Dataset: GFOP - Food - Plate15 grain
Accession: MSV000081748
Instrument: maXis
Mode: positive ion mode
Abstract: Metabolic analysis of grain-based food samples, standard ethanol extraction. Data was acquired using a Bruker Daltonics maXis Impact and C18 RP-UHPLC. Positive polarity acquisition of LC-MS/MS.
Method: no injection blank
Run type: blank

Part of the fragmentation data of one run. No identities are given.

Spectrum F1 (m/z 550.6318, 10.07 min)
494.0027 12 | 548.0525 5 | 550.6295 100

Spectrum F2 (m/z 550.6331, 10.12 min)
494.0018 5 | 550.6300 100

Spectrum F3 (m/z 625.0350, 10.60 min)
477.9890 4 | 540.0057 10 | 558.0164 3 | 622.0289 100 | 623.0315 18

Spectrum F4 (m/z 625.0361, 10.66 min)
475.9936 2 | 477.9893 4 | 540.0068 10 | 558.0171 4 | 622.0293 100 | 623.0320 18

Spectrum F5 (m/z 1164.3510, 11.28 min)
245.2230 6 | 263.2361 12 | 307.2643 100 | 308.2679 18 | 309.2777 8 | 1113.4520 6 | 1114.1206 4 | 1139.7407 8 | 1140.7251 5 | 1164.3535 43

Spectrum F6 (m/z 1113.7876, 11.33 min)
95.0847 4 | 133.0865 8 | 177.1122 5 | 195.1197 4 | 245.2257 12 | 263.2359 16 | 307.2638 100 | 308.2670 22 | 309.2749 8 | 1113.7860 35

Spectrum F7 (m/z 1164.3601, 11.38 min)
245.2262 10 | 263.2356 17 | 307.2633 100 | 308.2670 21 | 309.2795 8 | 1113.4706 4 | 1113.7866 5 | 1139.7332 7 | 1140.7307 6 | 1164.3497 43

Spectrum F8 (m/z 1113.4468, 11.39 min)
133.0844 8 | 177.1125 5 | 239.1498 5 | 245.2264 10 | 263.2371 17 | 307.2064 4 | 307.2645 100 | 308.2654 19 | 309.2705 4 | 1113.4496 35

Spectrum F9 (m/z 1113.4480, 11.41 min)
89.0608 4 | 133.0839 9 | 177.1136 6 | 239.1508 5 | 245.2271 8 | 263.2375 19 | 307.2639 100 | 308.2683 20 | 309.2791 7 | 1113.4501 29

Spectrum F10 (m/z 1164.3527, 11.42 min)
133.0843 6 | 245.2244 8 | 263.2366 20 | 281.2446 4 | 307.2620 100 | 308.2668 33 | 309.2769 9 | 1139.7361 6 | 1140.7279 6 | 1164.3505 57

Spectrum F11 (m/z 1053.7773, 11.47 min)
133.0853 9 | 245.2260 11 | 263.2359 16 | 289.2531 6 | 307.2629 100 | 308.2650 22 | 309.2838 7 | 328.2187 7 | 1000.0268 5 | 1053.7871 43

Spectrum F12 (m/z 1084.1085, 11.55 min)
123.1174 4 | 133.0871 8 | 239.1451 6 | 245.2249 7 | 263.2352 12 | 307.2637 100 | 308.2675 27 | 1029.0472 5 | 1081.4664 4 | 1084.1005 30

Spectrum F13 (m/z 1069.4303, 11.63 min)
89.0625 7 | 133.0888 6 | 177.1120 6 | 239.1475 4 | 245.2274 10 | 263.2369 18 | 307.2631 100 | 308.2700 22 | 309.2762 7 | 1069.4167 39

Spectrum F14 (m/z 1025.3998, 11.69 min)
133.0848 6 | 245.2270 11 | 263.2349 15 | 307.2624 100 | 308.2660 21 | 309.2716 9 | 821.6111 10 | 1023.3662 7 | 1023.7283 8 | 1025.3977 36

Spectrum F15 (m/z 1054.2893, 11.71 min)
133.0876 9 | 239.1537 7 | 245.2233 7 | 263.2340 12 | 264.2385 6 | 307.2641 100 | 308.2632 17 | 309.2724 8 | 1052.7139 5 | 1054.2900 44

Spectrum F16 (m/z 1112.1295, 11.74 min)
89.0592 5 | 97.1011 5 | 133.0868 11 | 195.1241 5 | 245.2263 10 | 263.2411 12 | 283.1758 6 | 307.2637 100 | 308.2674 24 | 309.2766 8

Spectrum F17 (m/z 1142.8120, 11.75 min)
89.0596 5 | 133.0834 5 | 151.1466 5 | 195.1253 4 | 245.2237 6 | 263.2344 17 | 307.2625 100 | 308.2672 18 | 309.2746 6 | 1142.8064 38

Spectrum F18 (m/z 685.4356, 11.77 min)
115.9623 3 | 685.4346 100

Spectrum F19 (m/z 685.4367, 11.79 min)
685.4356 100

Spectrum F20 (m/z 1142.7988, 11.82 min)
123.1157 6 | 133.0864 8 | 177.1131 5 | 179.1420 5 | 245.2272 11 | 263.2398 20 | 307.2636 100 | 308.2668 25 | 309.2704 7 | 1142.8115 44

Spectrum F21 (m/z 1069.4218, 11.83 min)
133.0840 8 | 245.2282 10 | 263.2331 17 | 264.2378 7 | 307.2640 100 | 308.2663 24 | 309.2777 9 | 1067.4098 8 | 1067.7574 8 | 1069.4229 35

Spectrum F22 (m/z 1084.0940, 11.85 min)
133.0865 8 | 179.1431 6 | 245.2268 9 | 263.2380 15 | 307.2631 100 | 308.2656 19 | 309.2796 7 | 1030.4027 5 | 1082.4098 5 | 1084.0994 40

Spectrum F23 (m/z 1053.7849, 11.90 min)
133.0864 10 | 177.1110 8 | 195.1200 5 | 245.2223 6 | 263.2381 11 | 307.2639 100 | 308.2659 19 | 309.2789 11 | 1050.4030 5 | 1053.7876 47

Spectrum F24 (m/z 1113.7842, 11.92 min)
133.0871 9 | 239.1475 6 | 245.2279 12 | 246.2305 5 | 263.2371 15 | 307.2638 100 | 308.2642 29 | 1067.1820 5 | 1111.8046 5 | 1113.7809 57

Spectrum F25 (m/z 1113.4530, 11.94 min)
111.1162 4 | 133.0852 8 | 177.1136 6 | 195.1203 5 | 245.2260 11 | 263.2393 15 | 307.2633 100 | 308.2659 22 | 309.2738 6 | 1113.4497 38

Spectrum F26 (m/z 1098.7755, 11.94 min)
133.0851 10 | 239.1471 7 | 245.2288 9 | 263.2361 15 | 307.2632 100 | 308.2676 13 | 309.2732 7 | 963.6210 4 | 1095.1034 4 | 1098.7800 48

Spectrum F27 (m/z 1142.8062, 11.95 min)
133.0853 8 | 245.2273 11 | 263.2386 21 | 264.2418 6 | 307.2627 100 | 308.2685 30 | 309.2717 8 | 327.2018 5 | 1095.7065 5 | 1142.8152 41

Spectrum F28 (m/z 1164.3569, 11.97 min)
133.0859 6 | 245.2254 11 | 263.2376 17 | 307.2632 100 | 308.2683 17 | 309.2799 7 | 341.2307 5 | 1139.7258 7 | 1140.7312 8 | 1164.3490 69

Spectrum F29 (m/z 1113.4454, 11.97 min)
133.0853 12 | 177.1119 6 | 245.2251 6 | 263.2402 12 | 264.2395 6 | 283.1776 4 | 307.2645 100 | 308.2675 23 | 309.2786 5 | 1113.4509 54

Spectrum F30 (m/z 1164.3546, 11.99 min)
245.2254 10 | 263.2368 20 | 264.2394 5 | 307.2631 100 | 308.2678 18 | 309.2730 9 | 1113.4701 5 | 1139.7336 7 | 1140.7434 7 | 1164.3558 71
